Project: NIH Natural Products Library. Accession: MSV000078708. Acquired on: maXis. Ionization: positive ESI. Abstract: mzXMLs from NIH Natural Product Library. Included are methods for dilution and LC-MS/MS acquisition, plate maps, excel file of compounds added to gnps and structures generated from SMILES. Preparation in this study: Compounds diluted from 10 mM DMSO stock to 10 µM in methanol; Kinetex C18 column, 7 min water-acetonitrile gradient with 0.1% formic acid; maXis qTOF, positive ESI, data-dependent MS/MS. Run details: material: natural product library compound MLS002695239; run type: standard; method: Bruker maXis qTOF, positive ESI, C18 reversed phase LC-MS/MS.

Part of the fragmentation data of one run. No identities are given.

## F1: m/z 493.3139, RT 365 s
131.0409  351 | 135.0791  351 | 294.1409  420 | 342.2403  473 | 359.1553  389 | 365.1295  366 | 371.8075  313 | 387.1498  672 | 401.1571  328 | 493.3088  1000

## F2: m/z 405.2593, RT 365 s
130.9612  318 | 133.0638  365 | 133.0994  206 | 169.0136  561 | 171.9840  467 | 249.1038  430 | 282.2083  336 | 285.9452  290 | 294.1477  299 | 405.2581  1000

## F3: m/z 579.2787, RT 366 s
123.1174  251 | 170.0450  276 | 184.0790  256 | 212.0944  844 | 214.0999  286 | 271.0959  256 | 442.1523  844 | 443.1618  1000 | 444.1620  884 | 579.2831  477

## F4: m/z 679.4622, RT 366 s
274.0302  323 | 291.1279  415 | 297.9181  315 | 313.1615  331 | 343.1210  315 | 357.1492  331 | 562.3267  431 | 578.7845  477 | 633.8494  346 | 679.4678  1000

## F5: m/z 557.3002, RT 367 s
131.0504  58 | 175.0741  107 | 191.1178  341 | 192.1200  99 | 203.0721  1000 | 204.0748  223 | 231.0651  313 | 232.0670  81 | 421.1882  183 | 557.2975  61

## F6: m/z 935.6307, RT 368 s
146.9850  138 | 203.0458  108 | 217.9845  117 | 301.1418  108 | 321.1404  167 | 370.2010  108 | 372.1527  140 | 419.1836  236 | 420.1862  106 | 421.2339  1000

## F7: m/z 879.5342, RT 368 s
107.9722  212 | 218.9995  151 | 321.1252  148 | 365.1376  1000 | 366.1430  521 | 408.1531  145 | 442.1459  228 | 537.3955  428 | 538.3950  424 | 610.2368  164

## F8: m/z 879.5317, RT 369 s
219.1230  196 | 242.7582  180 | 243.0933  192 | 339.1466  180 | 361.2374  200 | 364.1787  177 | 365.1381  1000 | 366.1402  294 | 537.4009  577 | 538.4088  204

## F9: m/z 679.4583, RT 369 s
128.9553  284 | 167.0886  350 | 219.0051  219 | 371.1681  213 | 373.9475  219 | 411.2789  306 | 483.2032  191 | 494.4547  240 | 561.1840  246 | 679.4555  1000

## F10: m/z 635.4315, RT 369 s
185.1165  130 | 295.3124  191 | 329.1348  203 | 331.2432  207 | 403.1981  150 | 421.0393  142 | 510.1330  138 | 537.4175  134 | 575.4031  142 | 635.4354  1000

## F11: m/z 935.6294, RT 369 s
371.1713  213 | 376.1214  213 | 389.1867  251 | 419.1849  1000 | 420.1852  961 | 421.1866  382 | 421.2266  396 | 486.1827  261 | 537.3998  222 | 751.4116  237

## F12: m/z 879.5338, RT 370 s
226.9786  132 | 243.0957  89 | 243.1005  151 | 365.1363  1000 | 365.2274  89 | 366.1339  427 | 371.1674  89 | 401.1581  118 | 537.3926  253 | 538.4055  205

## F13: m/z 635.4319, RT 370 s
142.9914  281 | 178.9512  288 | 192.9835  288 | 228.1255  242 | 371.1569  242 | 446.2685  353 | 486.0726  261 | 499.8994  235 | 577.4478  431 | 635.4326  1000

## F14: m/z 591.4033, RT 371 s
226.9456  252 | 245.0052  197 | 361.2332  227 | 362.2137  247 | 425.0301  263 | 501.3377  222 | 505.1327  247 | 589.2971  202 | 589.8093  308 | 591.4118  1000

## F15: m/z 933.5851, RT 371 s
371.1774  203 | 374.3014  269 | 419.1809  1000 | 419.2235  198 | 422.2539  239 | 423.2553  193 | 479.2472  198 | 665.4025  218 | 705.3200  218 | 893.1878  203

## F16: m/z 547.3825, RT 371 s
138.8617  326 | 170.9335  326 | 213.1803  435 | 243.0530  312 | 255.1744  319 | 260.9388  290 | 334.8501  290 | 369.2785  275 | 545.3975  406 | 547.3771  1000

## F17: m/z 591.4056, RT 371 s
121.0654  344 | 143.0368  376 | 228.1378  352 | 250.1758  304 | 371.1519  320 | 441.2840  440 | 464.1967  392 | 538.5459  328 | 588.4382  312 | 591.4013  1000

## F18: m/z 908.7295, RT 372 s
250.1695  284 | 283.2621  296 | 298.0275  284 | 392.4328  290 | 394.3293  1000 | 395.3297  325 | 407.1925  284 | 441.1627  278 | 537.3872  320 | 631.3355  337

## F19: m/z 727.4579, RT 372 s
107.9680  531 | 200.1041  531 | 371.1614  623 | 373.1399  541 | 537.3844  623 | 613.0717  449 | 618.9598  449 | 635.9145  500 | 642.3650  490 | 727.4623  1000

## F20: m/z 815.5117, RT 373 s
301.2180  120 | 302.1133  114 | 306.1221  117 | 394.2094  125 | 524.1231  168 | 537.3867  168 | 538.4100  205 | 654.4169  114 | 780.5002  114 | 815.5162  1000

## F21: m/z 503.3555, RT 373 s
184.8921  223 | 201.0204  202 | 213.0352  223 | 270.9975  254 | 283.2523  280 | 371.1678  409 | 372.1875  254 | 425.0393  212 | 460.2350  280 | 503.3548  1000

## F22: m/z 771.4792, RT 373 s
196.9412  150 | 199.0977  191 | 238.1386  143 | 302.1617  146 | 445.0553  182 | 598.6357  169 | 615.1437  166 | 667.8449  146 | 685.3790  150 | 771.4812  1000

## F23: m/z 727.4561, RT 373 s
199.0973  122 | 244.1280  135 | 259.1130  125 | 298.9322  171 | 371.1547  125 | 372.1836  122 | 381.2070  135 | 538.3876  132 | 590.2265  122 | 727.4577  1000

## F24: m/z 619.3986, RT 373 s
220.9389  750 | 240.9550  809 | 242.9623  647 | 256.1262  647 | 357.1453  647 | 362.8474  676 | 369.1999  647 | 371.1802  647 | 409.1552  838 | 577.3467  1000

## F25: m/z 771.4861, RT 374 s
257.1303  81 | 259.1737  62 | 371.1627  106 | 399.2079  89 | 501.1335  58 | 535.1382  58 | 537.3888  102 | 564.7876  60 | 713.4314  59 | 771.4879  1000

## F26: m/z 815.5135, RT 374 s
135.0050  147 | 222.9075  127 | 244.1185  163 | 348.2530  127 | 371.1780  150 | 458.8522  141 | 537.3921  1000 | 538.3950  393 | 540.4028  136 | 815.5159  651

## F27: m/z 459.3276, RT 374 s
171.1418  331 | 187.1423  298 | 195.0630  273 | 220.0817  339 | 254.9297  289 | 288.9853  355 | 372.1642  413 | 373.1592  364 | 391.1644  339 | 459.3305  1000

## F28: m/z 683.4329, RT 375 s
142.0602  106 | 214.1180  132 | 259.1263  113 | 276.1259  113 | 369.8678  125 | 419.2352  218 | 537.4020  156 | 598.3165  118 | 646.6296  116 | 683.4351  1000

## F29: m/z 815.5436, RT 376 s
244.2801  17 | 301.1397  77 | 370.9977  17 | 371.1817  22 | 446.2732  17 | 524.3138  16 | 537.3950  1000 | 538.3975  349 | 539.3986  113 | 540.3982  38

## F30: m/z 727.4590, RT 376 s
143.0892  67 | 169.0418  63 | 230.1111  65 | 262.1136  65 | 287.1452  121 | 399.1838  66 | 601.3113  76 | 641.3563  160 | 642.3547  106 | 727.4559  1000

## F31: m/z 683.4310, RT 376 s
141.0514  51 | 171.0948  52 | 184.1133  57 | 216.0960  52 | 375.2033  57 | 555.2686  54 | 557.3200  55 | 597.3245  158 | 611.3430  89 | 683.4305  1000

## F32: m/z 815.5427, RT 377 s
169.1636  16 | 297.2380  22 | 301.1443  46 | 369.2093  23 | 371.1715  21 | 537.2385  21 | 537.3948  1000 | 538.3978  364 | 539.3950  142 | 540.3912  20

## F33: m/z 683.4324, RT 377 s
127.0360  101 | 155.0686  96 | 156.0750  62 | 199.0825  81 | 215.1044  52 | 259.1305  55 | 405.1775  122 | 451.7899  61 | 597.3231  60 | 683.4370  1000

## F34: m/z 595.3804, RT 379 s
141.0565  83 | 142.0617  94 | 184.1117  60 | 201.1053  58 | 216.0849  56 | 229.1284  60 | 317.1189  58 | 331.1727  113 | 509.2737  188 | 595.3818  1000

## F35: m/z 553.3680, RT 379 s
111.0465  62 | 112.0555  86 | 156.0852  67 | 186.0905  64 | 188.1077  69 | 199.1052  68 | 465.2416  103 | 551.3582  1000 | 551.5562  67 | 553.3604  92

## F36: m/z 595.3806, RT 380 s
111.0423  54 | 171.0668  81 | 199.0911  100 | 200.1029  56 | 243.1168  53 | 347.1753  63 | 469.2491  52 | 509.2706  148 | 510.2682  61 | 595.3846  1000

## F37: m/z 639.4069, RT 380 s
119.9493  226 | 155.8988  234 | 171.0552  185 | 259.1198  198 | 303.1410  202 | 424.8265  234 | 467.1183  206 | 539.2957  181 | 553.2880  194 | 639.4058  1000

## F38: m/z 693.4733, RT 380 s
177.0559  54 | 224.9301  68 | 262.8946  56 | 302.1310  58 | 371.1613  88 | 419.1844  65 | 432.1510  55 | 443.1726  78 | 531.3798  58 | 693.4779  1000

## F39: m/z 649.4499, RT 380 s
107.9621  47 | 233.1984  50 | 356.0821  48 | 385.0994  46 | 385.1651  42 | 443.9313  47 | 460.2526  44 | 537.1117  43 | 612.3932  42 | 649.4503  1000

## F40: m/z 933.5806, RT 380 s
399.2604  96 | 417.1982  73 | 419.1807  91 | 420.1947  120 | 511.7900  84 | 537.3931  1000 | 538.2886  84 | 538.4028  285 | 539.4113  223 | 540.3639  73

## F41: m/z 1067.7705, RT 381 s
263.1948  456 | 313.1794  404 | 313.2040  368 | 314.1840  754 | 334.2357  474 | 371.1788  386 | 553.3669  895 | 554.3741  1000 | 555.3770  631 | 719.3405  368

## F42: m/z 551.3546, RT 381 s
111.0413  145 | 112.0549  53 | 155.0667  79 | 156.0764  134 | 171.0623  94 | 172.0704  84 | 199.0961  72 | 465.2534  115 | 479.2549  60 | 551.3569  1000

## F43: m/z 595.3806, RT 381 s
123.1152  144 | 154.0849  141 | 155.0747  153 | 156.0727  150 | 174.0732  138 | 228.1261  138 | 270.9845  150 | 296.0488  141 | 537.4019  201 | 595.3829  1000

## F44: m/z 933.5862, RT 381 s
216.9281  171 | 302.2034  164 | 310.1364  161 | 369.2064  168 | 408.1978  151 | 419.1805  391 | 421.2250  211 | 537.3960  1000 | 538.4065  585 | 539.3957  339

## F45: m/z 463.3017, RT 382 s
127.0376  104 | 141.1155  120 | 188.0694  144 | 215.0853  94 | 222.9761  97 | 253.0174  104 | 297.0221  104 | 316.3712  106 | 377.1920  151 | 463.3025  1000

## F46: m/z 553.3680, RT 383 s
120.9824  144 | 130.0245  125 | 133.0856  136 | 170.0995  133 | 188.0584  127 | 199.0934  150 | 313.1900  127 | 329.8289  150 | 466.2535  141 | 551.3612  1000

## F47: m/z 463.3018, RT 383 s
95.0470  77 | 130.0199  66 | 191.0314  65 | 227.1921  65 | 292.1440  68 | 374.1560  75 | 377.1770  88 | 378.2142  128 | 418.1454  75 | 463.3039  1000

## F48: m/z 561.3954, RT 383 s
128.9532  43 | 226.9522  40 | 281.2962  40 | 293.1484  40 | 323.1616  59 | 380.1935  39 | 464.9651  40 | 489.2396  42 | 505.1921  39 | 561.3995  1000

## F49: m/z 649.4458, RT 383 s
128.9600  206 | 221.0040  239 | 300.1930  222 | 371.1618  211 | 418.8212  211 | 480.2204  222 | 518.3796  250 | 537.3925  278 | 537.7385  222 | 649.4517  1000

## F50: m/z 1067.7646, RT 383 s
313.1813  406 | 371.1911  321 | 441.1716  273 | 537.3759  345 | 551.4163  260 | 553.3747  1000 | 554.3707  582 | 615.0056  285 | 716.7583  285 | 759.4869  321

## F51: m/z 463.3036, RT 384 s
114.8409  91 | 159.1259  112 | 207.1476  114 | 215.0999  107 | 337.1673  150 | 338.1877  103 | 370.8412  114 | 386.2975  94 | 419.1759  100 | 463.3027  1000

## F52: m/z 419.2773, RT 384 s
128.0418  106 | 143.0823  98 | 159.1159  127 | 179.0745  114 | 201.1080  135 | 255.1589  132 | 293.1418  114 | 312.1164  109 | 345.6584  101 | 419.2740  1000

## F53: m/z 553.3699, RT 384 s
104.9679  161 | 142.0604  161 | 203.0461  146 | 253.1505  211 | 271.1583  175 | 287.1447  164 | 332.1683  186 | 365.2513  161 | 415.1637  154 | 551.3582  1000

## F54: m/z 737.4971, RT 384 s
196.0764  318 | 213.0993  312 | 331.1787  268 | 344.4126  350 | 371.1648  382 | 372.1762  299 | 391.1630  242 | 497.2433  338 | 537.3881  357 | 737.4915  1000

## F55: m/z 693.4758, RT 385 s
220.9391  99 | 232.0811  126 | 259.1548  126 | 264.9346  103 | 286.9525  89 | 295.9529  89 | 311.1853  96 | 371.1550  174 | 516.7770  94 | 693.4731  1000

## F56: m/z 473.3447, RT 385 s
132.0407  101 | 169.0989  78 | 185.9382  83 | 209.0711  78 | 260.0556  80 | 261.8722  80 | 333.9877  73 | 400.7285  110 | 471.3511  92 | 473.3438  1000

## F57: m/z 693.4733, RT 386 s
216.9895  94 | 261.1706  134 | 302.0959  75 | 326.8751  100 | 371.1673  159 | 393.1707  98 | 523.2211  79 | 537.3727  79 | 577.1285  77 | 693.4763  1000

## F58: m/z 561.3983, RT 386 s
110.0419  492 | 197.1507  389 | 220.9536  532 | 288.9177  341 | 316.8172  349 | 331.7111  349 | 379.8015  349 | 387.4340  373 | 429.7957  373 | 561.3987  1000

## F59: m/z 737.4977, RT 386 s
171.1054  533 | 244.8655  533 | 319.0529  433 | 389.1557  467 | 478.1508  456 | 493.7828  467 | 531.2689  500 | 558.0537  500 | 716.2520  478 | 737.4965  1000

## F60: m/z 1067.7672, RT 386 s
157.1785  202 | 313.1906  219 | 326.9255  189 | 532.8021  185 | 537.4020  288 | 552.4213  210 | 553.3688  1000 | 554.3744  455 | 680.0121  219 | 821.0242  206

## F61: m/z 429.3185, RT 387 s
207.0642  93 | 290.0994  130 | 309.7960  113 | 311.2963  390 | 324.2462  93 | 340.2251  91 | 345.1104  164 | 403.1702  96 | 426.3282  93 | 429.3181  1000

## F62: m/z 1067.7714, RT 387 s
263.1974  215 | 309.9887  186 | 371.1434  186 | 537.3926  359 | 553.3704  1000 | 554.3745  426 | 554.4576  215 | 555.3715  186 | 557.3671  198 | 633.0219  181

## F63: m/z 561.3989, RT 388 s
265.1124  104 | 293.1581  117 | 293.1683  109 | 371.1696  109 | 384.3568  107 | 384.7431  112 | 390.1926  102 | 445.3235  99 | 495.2606  96 | 561.4023  1000

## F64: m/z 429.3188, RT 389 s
121.8837  103 | 193.1664  86 | 216.9865  83 | 219.2587  115 | 267.1711  100 | 308.9595  103 | 311.2981  181 | 312.3059  142 | 409.1750  125 | 429.3212  1000

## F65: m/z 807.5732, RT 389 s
205.1955  74 | 226.9459  69 | 254.1042  97 | 371.1666  69 | 436.8719  79 | 523.0709  66 | 537.3956  1000 | 538.4006  403 | 539.4035  117 | 540.3998  69

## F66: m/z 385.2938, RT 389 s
170.0682  285 | 175.0618  369 | 321.1538  238 | 324.3360  238 | 325.3511  261 | 357.1940  354 | 377.2690  231 | 381.1213  192 | 383.2419  208 | 385.2917  1000

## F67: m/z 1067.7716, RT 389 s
313.1799  365 | 314.1693  275 | 537.3922  485 | 551.4020  280 | 553.3751  1000 | 554.3676  305 | 555.3699  260 | 555.4031  285 | 801.6420  260 | 873.6097  240

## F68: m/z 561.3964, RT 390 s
147.1170  50 | 209.9786  58 | 283.2725  45 | 293.1654  56 | 391.8657  52 | 411.1383  48 | 495.2214  52 | 497.8202  62 | 523.6767  63 | 561.3998  1000

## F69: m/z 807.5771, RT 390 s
135.0074  288 | 207.0329  153 | 296.8985  200 | 322.8325  163 | 332.9303  172 | 371.1630  163 | 537.3998  1000 | 538.4011  307 | 805.5467  167 | 805.7783  214

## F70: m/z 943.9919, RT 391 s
226.9522  1000 | 346.9175  587 | 356.8369  533 | 389.1598  533 | 401.9009  522 | 425.7741  500 | 429.2349  826 | 467.1051  663 | 555.8041  467 | 638.1908  511

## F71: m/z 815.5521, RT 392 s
161.0220  135 | 181.9541  161 | 271.1287  161 | 297.2460  153 | 298.3648  153 | 371.1593  157 | 511.3664  150 | 537.3930  1000 | 538.3879  252 | 539.3949  153

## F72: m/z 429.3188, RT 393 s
137.0245  67 | 145.0122  67 | 147.0011  66 | 149.0399  69 | 172.9117  60 | 295.0597  70 | 311.3010  97 | 333.0790  66 | 337.1706  67 | 429.3206  1000

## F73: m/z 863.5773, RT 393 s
128.9509  195 | 304.9669  181 | 323.2008  234 | 349.1752  912 | 349.2567  199 | 350.1817  478 | 372.1643  195 | 537.3433  252 | 537.3970  1000 | 538.3956  677

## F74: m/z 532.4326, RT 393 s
104.9988  476 | 123.1151  524 | 125.1040  536 | 143.0117  560 | 149.1323  500 | 180.0422  500 | 230.2139  583 | 238.1385  524 | 386.1697  1000 | 472.3412  583

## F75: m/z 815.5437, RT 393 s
162.9140  106 | 292.9166  129 | 301.1523  123 | 306.1812  106 | 365.1978  106 | 386.0055  106 | 537.3943  1000 | 538.3998  165 | 539.4037  246 | 676.0425  115

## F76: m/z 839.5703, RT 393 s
226.9521  310 | 325.1466  206 | 327.9339  206 | 372.1758  245 | 503.1228  290 | 534.8484  245 | 537.3907  432 | 553.3807  226 | 578.0087  206 | 839.5775  1000

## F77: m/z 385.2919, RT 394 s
109.0712  67 | 151.1639  57 | 162.9370  54 | 219.9846  61 | 222.1537  54 | 277.7560  62 | 320.0673  69 | 333.1739  64 | 382.3546  57 | 385.2938  1000

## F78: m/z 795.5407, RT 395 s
279.1043  661 | 372.1647  613 | 403.9467  710 | 421.2935  629 | 537.4042  1000 | 556.3068  855 | 610.6802  871 | 709.6473  678 | 731.4169  742 | 737.4470  742

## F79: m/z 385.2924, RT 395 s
169.0004  136 | 171.0636  133 | 183.1451  127 | 210.1803  130 | 253.0265  187 | 288.0859  133 | 309.2045  187 | 317.7528  145 | 375.6931  145 | 385.2923  1000

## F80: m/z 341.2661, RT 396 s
126.9472  347 | 127.9605  663 | 153.0512  379 | 180.9833  453 | 200.1731  53 | 216.9923  400 | 234.9914  337 | 330.8088  421 | 341.2642  1000

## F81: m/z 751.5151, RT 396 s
133.0993  82 | 313.3442  65 | 363.2072  61 | 365.1480  64 | 401.2303  71 | 513.3613  68 | 537.3912  230 | 538.3749  142 | 543.5781  65 | 751.5157  1000

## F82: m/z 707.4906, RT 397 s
107.9638  46 | 158.9749  43 | 367.1586  44 | 415.1871  40 | 425.1329  44 | 468.9252  40 | 516.0115  37 | 538.4067  41 | 705.6270  40 | 707.4908  1000

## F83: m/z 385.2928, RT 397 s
115.0796  276 | 117.0695  236 | 125.1372  171 | 162.0888  244 | 198.9822  244 | 247.7544  179 | 295.2097  276 | 327.2058  366 | 344.1385  317 | 385.2918  1000

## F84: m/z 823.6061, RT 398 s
158.9674  127 | 226.9548  95 | 281.1355  100 | 285.1207  102 | 305.1925  95 | 313.2267  102 | 453.8858  102 | 537.3952  1000 | 538.4032  316 | 540.4067  123

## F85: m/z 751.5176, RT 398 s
185.0786  441 | 228.9591  430 | 260.9419  473 | 269.1882  419 | 294.9055  452 | 365.2277  516 | 538.4070  452 | 539.3979  441 | 748.4895  441 | 751.5145  1000

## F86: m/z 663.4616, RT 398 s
134.1206  24 | 184.9026  23 | 365.1782  23 | 373.2242  27 | 378.1659  29 | 412.3329  31 | 440.1555  23 | 481.2594  30 | 571.1048  27 | 663.4661  1000

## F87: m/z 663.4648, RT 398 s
128.9579  22 | 298.9394  21 | 405.1677  25 | 408.4393  25 | 481.2607  35 | 482.0894  25 | 482.3036  23 | 537.3930  22 | 541.1088  20 | 663.4680  1000

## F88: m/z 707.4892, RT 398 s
198.9435  97 | 278.2206  109 | 344.1136  100 | 371.2247  132 | 525.3090  123 | 537.3735  171 | 537.3810  123 | 537.3982  174 | 705.3541  102 | 707.4857  1000

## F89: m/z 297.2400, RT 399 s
144.9669  282 | 161.0903  282 | 216.9840  1000 | 226.1077  436 | 227.0874  273 | 239.7602  82 | 247.1165  291 | 251.0334  373 | 252.9986  409 | 258.0027  91

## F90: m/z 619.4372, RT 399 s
186.9711  56 | 240.9632  108 | 241.9672  64 | 242.9600  77 | 409.1435  95 | 484.2506  57 | 537.4086  162 | 577.3403  99 | 579.3327  69 | 619.4402  1000

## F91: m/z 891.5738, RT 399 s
107.9703  160 | 184.8842  146 | 264.1255  207 | 348.8742  156 | 376.2471  1000 | 377.2478  247 | 537.3915  709 | 538.3023  178 | 538.3976  535 | 692.9033  164

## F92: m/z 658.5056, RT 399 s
103.0377  520 | 216.9898  597 | 303.1662  610 | 306.2164  701 | 319.2205  559 | 381.2929  624 | 385.1696  1000 | 624.9327  559 | 628.4197  571 | 655.4261  520

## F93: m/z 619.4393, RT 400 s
135.0079  27 | 168.9438  31 | 222.9507  27 | 240.9621  131 | 241.9547  28 | 242.9602  46 | 411.1646  27 | 437.2329  25 | 538.4081  30 | 619.4403  1000

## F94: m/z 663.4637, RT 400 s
132.9801  79 | 163.0361  107 | 240.9263  97 | 251.0805  73 | 299.7621  89 | 371.1593  109 | 539.4292  91 | 542.8367  75 | 660.1780  89 | 663.4663  1000

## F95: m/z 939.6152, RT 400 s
365.1927  132 | 370.1491  31 | 425.2176  1000 | 426.2171  299 | 427.2129  39 | 537.3938  409 | 537.4592  45 | 538.4028  183 | 539.3938  48 | 540.4107  33

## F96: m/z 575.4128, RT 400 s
215.8156  41 | 230.9092  57 | 240.9684  75 | 296.8506  51 | 371.1554  40 | 387.1174  47 | 517.1254  53 | 537.3419  40 | 540.3309  41 | 575.4121  1000

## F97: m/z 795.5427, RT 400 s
181.0987  388 | 279.0941  388 | 305.9028  396 | 371.1631  371 | 403.1788  345 | 506.7547  396 | 537.3983  836 | 578.3249  336 | 665.3068  509 | 795.5453  1000

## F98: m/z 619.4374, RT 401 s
216.9984  70 | 240.9581  132 | 241.9715  77 | 409.1574  79 | 505.6529  79 | 530.2190  70 | 537.3876  139 | 577.3303  170 | 581.3391  92 | 619.4387  1000

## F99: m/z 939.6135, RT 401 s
111.1092  70 | 365.1961  125 | 370.1514  80 | 425.2143  1000 | 426.2225  226 | 427.2281  89 | 537.3506  74 | 537.3937  337 | 538.3984  214 | 539.4006  97

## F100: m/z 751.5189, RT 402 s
158.9677  255 | 236.1586  267 | 237.9052  323 | 371.1591  255 | 373.2710  304 | 425.2157  292 | 497.9356  329 | 629.4522  292 | 709.9966  292 | 751.5155  1000

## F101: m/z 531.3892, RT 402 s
97.0110  67 | 105.0004  61 | 115.0179  61 | 143.0132  174 | 143.0298  84 | 184.1378  66 | 349.1920  74 | 451.4771  80 | 528.6345  75 | 531.3893  1000

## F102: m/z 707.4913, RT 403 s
157.0015  118 | 272.8223  96 | 345.1072  144 | 371.1688  127 | 524.9711  115 | 537.4085  183 | 538.3915  127 | 658.8593  104 | 701.1576  101 | 707.4940  1000

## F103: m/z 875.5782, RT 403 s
189.1332  138 | 272.2178  134 | 361.1802  622 | 362.1776  141 | 371.1631  119 | 429.1484  136 | 491.9759  129 | 537.4005  1000 | 538.3983  323 | 539.4128  151

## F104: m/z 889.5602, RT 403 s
133.9780  155 | 180.7988  146 | 280.9192  148 | 371.1604  239 | 374.3062  139 | 376.3213  227 | 492.2188  148 | 537.3950  1000 | 538.4011  446 | 539.4027  345

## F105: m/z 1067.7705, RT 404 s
135.0005  118 | 265.9657  101 | 313.1742  123 | 322.3071  118 | 379.9103  101 | 381.6774  125 | 551.4074  123 | 553.3683  1000 | 554.3687  276 | 555.3641  154

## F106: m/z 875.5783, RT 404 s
158.9627  164 | 358.2784  164 | 361.1755  470 | 506.9427  185 | 536.8989  192 | 537.3999  1000 | 537.7460  157 | 538.4022  258 | 540.4451  164 | 596.0626  206

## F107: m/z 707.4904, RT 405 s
196.0568  406 | 202.9892  244 | 255.9128  250 | 308.9877  244 | 371.1526  269 | 537.4122  244 | 569.2477  238 | 668.9513  356 | 705.8345  250 | 707.4868  1000

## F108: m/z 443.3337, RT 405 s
116.9427  77 | 130.9976  67 | 175.0988  72 | 216.9574  83 | 234.9888  66 | 261.1289  89 | 276.2056  99 | 293.8713  70 | 381.7318  97 | 443.3357  1000

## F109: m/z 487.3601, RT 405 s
233.0702  45 | 271.0987  38 | 271.1446  38 | 300.7238  51 | 305.1549  49 | 335.3564  53 | 361.1580  38 | 362.3655  45 | 459.8629  37 | 487.3626  1000

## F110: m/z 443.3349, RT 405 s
166.0047  40 | 175.0195  35 | 209.0395  52 | 228.1468  37 | 261.1285  38 | 291.1172  34 | 295.0594  70 | 347.1172  43 | 347.3323  48 | 443.3352  1000

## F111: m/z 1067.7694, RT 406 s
313.1786  262 | 355.8596  164 | 537.3502  164 | 537.3939  204 | 538.3903  280 | 551.4160  382 | 553.3745  1000 | 554.3813  440 | 555.3709  276 | 699.0605  196

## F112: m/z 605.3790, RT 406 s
119.0895  425 | 217.9902  294 | 299.1314  294 | 332.2982  370 | 515.9620  370 | 537.3954  945 | 538.3889  1000 | 539.4048  411 | 570.8434  336 | 603.4002  377

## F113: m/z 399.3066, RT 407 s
123.8405  139 | 129.9790  149 | 189.8201  152 | 201.2376  149 | 204.0538  202 | 275.1314  132 | 309.2010  142 | 319.1062  176 | 349.3087  136 | 399.3044  1000

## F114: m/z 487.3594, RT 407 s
184.8947  192 | 203.0146  238 | 246.1253  267 | 290.1368  174 | 306.1463  215 | 357.8300  174 | 401.1668  221 | 412.4426  174 | 484.2849  192 | 487.3612  1000

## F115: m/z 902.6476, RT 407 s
194.1201  116 | 216.0945  141 | 276.1180  145 | 386.1790  95 | 388.2479  1000 | 389.2492  122 | 391.2507  84 | 391.3010  124 | 537.3916  251 | 538.4066  192

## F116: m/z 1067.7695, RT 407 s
157.0188  229 | 220.9359  281 | 268.8556  229 | 337.1267  248 | 378.3135  262 | 537.3911  414 | 553.3622  1000 | 554.3656  733 | 555.3643  567 | 556.3703  219

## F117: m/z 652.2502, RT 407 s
198.9993  438 | 203.0710  875 | 270.0483  698 | 271.0620  719 | 305.1442  469 | 339.1190  990 | 340.1185  1000 | 395.0039  490 | 494.1189  458 | 605.4036  438

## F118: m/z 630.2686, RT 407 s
153.8798  51 | 165.1571  56 | 193.2300  60 | 203.0712  1000 | 204.0750  161 | 205.9460  50 | 210.1199  58 | 231.0650  155 | 232.0674  65 | 271.1416  85
